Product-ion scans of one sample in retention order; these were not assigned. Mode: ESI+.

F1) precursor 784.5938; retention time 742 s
- weak: 125.0010; 186.0782
- medium: 185.0776; 784.5919
- strong: 184.0767

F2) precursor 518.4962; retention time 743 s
- weak: 88.0056; 105.0785; 118.9939; 184.0737; 208.1725; 234.7633; 245.0398; 265.2644; 272.9899; 307.8416; 429.2564; 516.3302
- medium: 250.2546; 263.2587; 280.2657; 281.2646; 500.4741
- strong: 262.2529

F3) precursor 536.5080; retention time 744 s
- weak: 95.0893; 149.1359; 251.2573; 252.2726; 256.2665; 264.2668; 265.2747; 281.2679; 282.2760; 500.4895; 518.4983; 519.5015
- medium: 250.2550; 263.2578; 280.2643
- strong: 262.2551

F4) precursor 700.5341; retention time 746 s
- weak: 121.1029; 133.1043; 163.1517; 175.1524; 184.0757; 263.2386; 266.2851; 290.2957; 339.2848; 365.2686; 420.2942; 460.2817; 561.5250
- medium: 279.2682; 313.2744; 338.2803; 364.2646
- strong: 337.2764

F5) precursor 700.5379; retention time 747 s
- weak: 121.1024; 123.1183; 155.0097; 263.2474; 313.2751; 365.2684; 388.2662; 561.5397
- medium: 147.1182; 184.0746; 266.2872; 279.2717; 306.2820; 338.2854; 339.2855; 364.2636; 559.5214
- strong: 337.2784

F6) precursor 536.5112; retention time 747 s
- weak: 131.9632; 251.2496; 253.2740; 263.3123; 265.2285; 281.2751; 283.2855; 364.2653; 502.5695; 506.5003
- medium: 236.2387; 250.2586; 252.2715; 263.2588; 265.2742; 280.2676
- strong: 262.2557; 264.2726

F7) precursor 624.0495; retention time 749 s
- weak: 289.9496; 331.9624; 351.9687; 393.9797; 413.9875; 415.9825; 455.9998; 476.0060; 478.0013; 541.0219; 558.0306; 624.0497
- medium: 540.0199
- strong: 622.0461

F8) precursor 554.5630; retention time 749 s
- weak: 89.0209; 211.2084; 282.3420; 325.9418
- medium: 253.2782; 265.2774; 270.2852; 283.2887; 298.3133; 506.5148; 518.5075; 538.5413; 551.3701; 554.5664
- strong: 252.2749; 264.2751; 282.2862; 300.2984

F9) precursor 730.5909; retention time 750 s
- weak: 125.0063; 306.2774; 308.3059; 590.5657
- medium: 109.1039; 123.1204; 185.0814; 265.2592; 340.3011; 392.3011; 585.5425; 586.5464; 587.5503; 589.5339; 589.5418
- strong: 184.0775; 337.2812; 339.2980

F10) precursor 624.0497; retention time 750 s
- weak: 267.9499; 269.9440; 289.9502; 331.9635; 351.9702; 393.9816; 413.9873; 415.9815; 455.9982; 476.0060; 478.0019; 479.0008; 541.0239; 558.0327; 624.0503
- medium: 540.0204
- strong: 622.0470

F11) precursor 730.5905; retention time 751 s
- weak: 95.0901; 109.1028; 121.1044; 123.1143; 125.0005; 127.1522; 138.1342; 185.0829; 307.3083; 462.3055
- medium: 337.2820; 340.2997; 392.3022; 586.5435; 587.5517; 589.5355
- strong: 184.0775; 339.2985

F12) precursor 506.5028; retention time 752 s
- weak: 123.1200; 123.9795; 133.0894; 213.2417; 235.1501; 236.2579; 275.2707; 277.2166; 308.3094; 475.4129; 506.5062
- medium: 109.1046; 151.1532; 238.2544; 251.2618; 264.2757; 268.2694
- strong: 250.2560

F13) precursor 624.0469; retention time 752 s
- weak: 269.9431; 289.9477; 290.9317; 291.9427; 331.9595; 351.9660; 393.9776; 413.9842; 415.9792; 455.9969; 457.9908; 476.0027; 477.9981; 541.0200; 558.0274; 624.0437
- medium: 540.0165
- strong: 622.0426

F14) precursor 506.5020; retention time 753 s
- weak: 121.1033; 141.0001; 170.8742; 222.2308; 225.9533; 237.2421; 238.1922; 239.2643; 252.3152; 282.2835; 504.4711; 506.5004
- medium: 238.2554; 251.2580; 256.2660; 264.2703; 268.2674
- strong: 250.2558

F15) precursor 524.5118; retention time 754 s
- weak: 236.2406; 239.2600; 252.2649; 256.2674; 264.2732; 265.2750; 269.2705; 282.2827; 506.5008; 507.5034
- medium: 238.2560; 251.2597; 268.2675
- strong: 250.2568

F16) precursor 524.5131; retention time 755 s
- weak: 236.2398; 239.2596; 252.2676; 256.2658; 264.2726; 265.2726; 269.2710; 282.2833; 488.4895; 506.5003
- medium: 238.2562; 251.2602; 268.2681
- strong: 250.2572

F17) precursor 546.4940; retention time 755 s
- weak: 97.1027; 172.1186; 187.1548; 297.2204; 330.1839; 457.3445; 487.3617
- medium: 107.9702; 137.0467; 210.1853; 227.9959; 260.2379; 296.2616; 420.2766; 487.3310; 489.4528; 544.4014
- strong: 546.4946

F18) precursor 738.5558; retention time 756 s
- weak: 251.1759; 296.2958; 601.5246
- medium: 133.1053; 145.1030; 180.0471; 185.0852; 203.1810; 205.1968; 280.3049; 293.2895; 330.2792; 362.2838; 378.2814; 379.2896; 551.5039
- strong: 184.0757; 361.2784

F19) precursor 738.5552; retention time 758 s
- weak: 119.0870; 279.2716; 330.2880; 363.2879
- medium: 91.0571; 121.1035; 161.1361; 203.1813; 269.2280; 280.3061; 293.2891; 362.2796; 378.2856; 379.2919; 601.5306; 735.5869
- strong: 184.0770; 361.2789

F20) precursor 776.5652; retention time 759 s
- weak: 95.0866; 124.9995; 146.9815; 186.0779; 191.1783; 269.2267; 307.2978; 339.2914; 388.2919; 416.2934; 721.4783
- medium: 185.0773; 361.2780; 387.2940; 389.3044; 773.5986; 774.6028
- strong: 184.0746

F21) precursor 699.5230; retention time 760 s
- weak: 121.1046; 132.9806; 155.1774; 184.0777; 205.1669; 313.2936; 358.2143; 360.2310; 364.2636
- medium: 266.2850; 337.2775; 339.2934; 341.3059; 359.2224; 415.2504; 416.2513; 697.5080
- strong: 699.5240

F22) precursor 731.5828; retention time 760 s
- weak: 95.0865; 109.1021; 149.1353; 247.2407; 289.2851; 307.2973; 310.3147
- medium: 135.1146; 265.2555; 294.3196; 337.2759; 340.2961; 364.2904; 392.2928; 587.5466; 589.5492
- strong: 184.0749; 339.2918

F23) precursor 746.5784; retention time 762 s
- weak: 95.0871; 109.1005; 117.0701; 186.0807; 267.2696; 308.2939; 361.2779; 390.2765; 392.2899; 603.5380; 607.5679; 743.5877; 746.5786
- medium: 185.0791; 387.2939; 606.5598
- strong: 184.0747; 605.5577

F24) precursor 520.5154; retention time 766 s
- weak: 133.1228; 151.9484; 211.2059; 225.1820; 253.2725; 256.2624; 257.2946; 264.2343; 266.2758; 283.2852; 283.3376; 389.2112; 491.5060; 520.5159
- medium: 252.2696; 265.2744; 282.2816
- strong: 264.2706

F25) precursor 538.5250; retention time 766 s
- weak: 253.2740; 256.2655; 266.2764; 283.2853; 502.5045; 520.5137; 521.5182
- medium: 252.2710; 265.2745; 282.2819
- strong: 264.2720

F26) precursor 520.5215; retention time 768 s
- weak: 253.2735; 256.2676; 266.2802; 283.2873; 520.5180
- medium: 252.2730; 265.2758; 282.2829
- strong: 264.2733

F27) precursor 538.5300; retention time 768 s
- weak: 253.2763; 256.2677; 264.8055; 266.2798; 283.2874; 502.5073; 520.5185; 521.5217
- medium: 252.2733; 265.2769; 282.2846
- strong: 264.2754

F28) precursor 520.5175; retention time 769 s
- weak: 236.2371; 253.2746; 256.2640; 266.2768; 283.2846; 502.5047; 520.5113
- medium: 252.2701; 265.2736; 282.2815
- strong: 264.2709

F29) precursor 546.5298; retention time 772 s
- weak: 91.0547; 167.1084; 178.1652; 184.0714; 282.2722
- medium: 101.0726; 250.2570; 263.2589; 264.2765; 280.2614; 323.1761; 331.3423; 365.1972; 369.8387; 442.8226; 447.4106; 494.0164
- strong: 262.2538

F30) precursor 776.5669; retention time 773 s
- weak: 107.0846; 109.1002; 121.1013; 125.0008; 145.1034; 171.1195; 289.2912; 387.2877; 393.3069; 508.2856; 635.5389; 773.5893
- medium: 185.0788; 307.3051; 386.2834; 392.2938
- strong: 184.0744; 385.2766

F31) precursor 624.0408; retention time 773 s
- weak: 289.9467; 329.9638; 331.9564; 351.9641; 353.9576; 393.9743; 395.9712; 413.9810; 415.9772; 455.9917; 457.9889; 476.0002; 477.9955; 541.0149; 558.0226; 624.0411
- medium: 540.0123
- strong: 622.0374

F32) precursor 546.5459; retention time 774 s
- weak: 104.1101; 107.0924; 121.1082; 133.0899; 135.1214; 137.1496; 138.1524; 243.1936; 252.2794; 494.0173
- medium: 250.2639; 263.2654; 264.2780; 265.2838; 280.2722; 281.2744; 282.2818
- strong: 262.2623

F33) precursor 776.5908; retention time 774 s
- weak: 124.9985; 133.1113; 164.0125; 289.2991; 394.3244
- medium: 119.0887; 129.0731; 185.0838; 294.3264; 386.2917; 387.2986; 392.3086; 466.3476; 635.5663; 773.6202; 774.6173
- strong: 184.0801; 385.2884

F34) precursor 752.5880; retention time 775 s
- medium: 121.1056; 184.0754; 193.0956; 203.1888; 307.3112; 337.2870; 363.3047; 364.2749; 365.2675; 367.2428; 387.2987; 391.3232; 420.3553; 438.3094; 611.5637; 612.5591
- strong: 389.3209; 390.3214

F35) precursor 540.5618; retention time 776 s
- weak: 95.0890; 283.2985; 524.5518; 540.5616
- medium: 252.2816; 257.2800; 265.2838; 267.2985; 282.2932; 285.3124; 302.3199; 504.5381; 523.5533
- strong: 256.2752; 264.2812; 266.2964; 284.3080; 522.5501

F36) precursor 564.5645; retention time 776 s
- weak: 191.1854; 234.2348; 236.2467; 251.2670; 252.2794; 262.3031; 281.2780; 284.3121; 528.5378; 546.5509; 547.5551
- medium: 250.2659; 263.2673; 265.2856; 280.2762; 282.2938
- strong: 262.2651; 264.2805

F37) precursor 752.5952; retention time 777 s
- medium: 93.0781; 117.0756; 119.0903; 121.1073; 147.1221; 149.1023; 177.1706; 213.1729; 279.2836; 280.2817; 358.3191; 361.2956; 363.3080; 364.2805; 387.3113; 390.3269; 420.3140
- strong: 389.3251

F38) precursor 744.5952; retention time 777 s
- weak: 109.1102; 111.1288; 121.1091; 149.1393; 155.0167; 247.2595; 339.3055; 606.5745; 742.6023
- medium: 185.0886; 265.2623; 267.2824; 306.2932; 603.6626; 605.5750
- strong: 184.0825; 603.5675; 604.5720

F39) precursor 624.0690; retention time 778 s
- weak: 269.9503; 331.9706; 351.9792; 353.9750; 393.9914; 414.0000; 415.9939; 456.0121; 476.0177; 478.0148; 541.0376; 558.0471; 624.0649
- medium: 540.0345
- strong: 622.0640

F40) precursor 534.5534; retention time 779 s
- medium: 57.9275; 133.1057; 184.0907; 252.2800; 262.2667; 265.2910; 279.3023; 280.2780; 281.2804; 282.2959; 284.3152; 296.3124; 453.4294; 532.4151; 532.5278
- strong: 264.2831; 266.2974; 278.2978

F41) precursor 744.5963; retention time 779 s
- weak: 109.1057; 125.0052; 135.1276; 149.1404; 263.2494; 267.2870; 306.2999; 310.3264; 326.2709; 337.2911; 482.3491; 604.6646
- medium: 185.0826; 308.3100; 605.5771
- strong: 184.0831; 603.5674; 604.5682

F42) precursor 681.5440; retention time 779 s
- weak: 130.0639; 159.1116; 165.1225; 275.1454; 287.2111; 341.3227; 343.2347; 343.3327; 363.3038; 369.2165; 398.2672; 628.5376; 639.1372
- medium: 342.2258; 342.3266; 397.2556
- strong: 341.2269; 681.5428

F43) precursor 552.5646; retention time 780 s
- weak: 109.1063; 250.2664; 251.2757; 252.2797; 256.2759; 265.2876; 267.3028; 280.3060; 282.2921; 297.3128; 300.3041; 516.5404; 534.5540
- medium: 264.2826; 266.2985; 279.3030; 296.3101
- strong: 278.2991

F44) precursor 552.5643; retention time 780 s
- weak: 251.2708; 252.2820; 268.2785; 280.3074; 283.3003; 297.3141; 298.3243; 300.3078; 516.5427; 534.5604
- medium: 250.2652; 265.2851; 266.2981; 279.3016; 282.2935; 296.3101
- strong: 264.2817; 278.2991

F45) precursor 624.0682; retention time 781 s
- weak: 269.9510; 287.9632; 289.9581; 290.9430; 331.9717; 351.9789; 393.9920; 414.0007; 415.9950; 456.0128; 476.0202; 478.0160; 541.0373; 558.0457; 559.0494; 624.0679
- medium: 540.0367
- strong: 622.0646

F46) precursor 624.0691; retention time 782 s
- weak: 269.9510; 287.9638; 289.9586; 291.9572; 331.9733; 351.9797; 393.9935; 395.9860; 414.0005; 415.9969; 456.0112; 476.0205; 478.0155; 541.0374; 558.0483; 624.0675
- medium: 540.0352
- strong: 622.0643

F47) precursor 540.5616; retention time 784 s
- medium: 95.0909; 141.0590; 243.9964; 251.9280; 265.2842; 266.2958; 268.3167; 279.9589; 282.2953; 284.3070; 300.3059; 301.3020; 502.5119; 504.5399; 522.5616; 523.5585; 540.5662
- strong: 264.2800

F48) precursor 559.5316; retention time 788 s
- weak: 177.0923; 204.1380; 262.2579; 299.3344; 300.2878; 321.2577; 341.1927; 399.0868; 491.6586; 512.2236; 512.5341; 519.4879; 524.5063; 530.4091; 541.9252; 552.3309; 557.5052
- strong: 559.5323

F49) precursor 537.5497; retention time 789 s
- weak: 140.8811; 177.1664; 187.9977; 224.2198; 252.2746; 265.2779; 268.3043; 284.2992; 301.2997; 502.5134; 520.5392; 535.3380
- medium: 264.2730; 281.3014; 283.2888; 299.3145; 300.2975
- strong: 282.2861

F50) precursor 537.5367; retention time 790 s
- weak: 252.2841; 262.2621; 267.2783; 280.2601; 284.2915; 301.3008; 502.5052; 516.5310; 537.5391
- medium: 252.2647; 264.2704; 265.2707; 281.2952; 299.3065; 300.2900; 535.3295
- strong: 282.2800; 283.2829

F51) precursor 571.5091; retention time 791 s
- medium: 96.0875; 118.0047; 136.0829; 205.1628; 222.0473; 251.2545; 264.2663; 269.0850; 282.2806; 283.2820; 312.3333; 373.9645; 429.9803; 516.4452; 554.7645; 568.5482; 569.3970
- strong: 571.5048

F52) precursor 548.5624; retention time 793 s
- medium: 111.0535; 136.1251; 150.0939; 184.0827; 215.1579; 236.2448; 252.2771; 265.2765; 266.1813; 282.2916; 283.3018; 291.2503; 297.3030; 390.2314; 399.2636; 483.0212; 545.4239
- strong: 264.2798

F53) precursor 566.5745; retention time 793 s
- weak: 95.0882; 166.0180; 198.2298; 236.2467; 253.2825; 254.2598; 266.2848; 278.3012; 283.2959; 284.3052; 285.3085; 292.3097; 530.5505; 548.5662
- medium: 252.2778; 265.2821; 282.2904
- strong: 264.2794

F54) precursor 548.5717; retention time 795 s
- weak: 116.1484; 167.8726; 175.9253; 188.9971; 191.2006; 199.1033; 211.2183; 224.2446; 253.2872; 255.3048; 262.2598; 268.3165; 283.3048; 494.0439
- medium: 252.2808; 265.2888; 282.2939
- strong: 264.2841

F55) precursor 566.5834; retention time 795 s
- weak: 236.2501; 237.2538; 253.2853; 254.2639; 266.2893; 283.2986; 284.3085; 518.5651; 530.5555; 548.5713; 549.5743
- medium: 252.2820; 265.2864; 282.2951
- strong: 264.2837

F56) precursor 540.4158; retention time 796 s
- medium: 108.0861; 124.1260; 162.0992; 252.2848; 265.1812; 266.2959; 283.2823; 300.3062; 323.2594; 324.2606; 482.3740; 496.4858; 502.5206; 537.2969; 538.5550
- strong: 264.2834; 282.2963; 540.4149

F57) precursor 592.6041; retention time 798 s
- weak: 97.1080; 132.9978; 220.1351; 224.2270; 241.9506; 243.0557; 250.2704; 264.2908; 282.2888; 306.3182; 557.6007; 574.5984; 576.6064; 590.4808
- medium: 263.2756; 280.2838; 281.2840
- strong: 262.2708

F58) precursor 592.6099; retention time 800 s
- weak: 81.9751; 123.0871; 138.0263; 172.2093; 275.8204; 278.3020; 281.2854; 282.2889; 312.3521; 485.2239; 575.5968; 589.4261
- medium: 250.2711; 263.2772; 264.2872; 280.2840; 574.5961
- strong: 262.2712

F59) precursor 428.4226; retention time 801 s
- weak: 101.0860; 125.0072; 149.1051; 165.1085; 243.9167; 287.2415; 289.2462; 295.1791; 313.2198; 398.3893; 426.2325
- medium: 150.9898; 153.1691; 192.1265; 231.1786; 261.2458; 383.2874
- strong: 428.4233

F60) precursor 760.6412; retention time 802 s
- weak: 185.0808; 305.1283; 454.2871; 552.5468
- medium: 125.0087; 182.9183; 186.0990; 261.2747; 361.3271; 380.3237; 479.4155; 724.6246
- strong: 184.0862

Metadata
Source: Homo sapiens
Mass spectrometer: maXis
Method: organic extract, maXis
Material: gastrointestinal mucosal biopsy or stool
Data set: Human dataset
Accession: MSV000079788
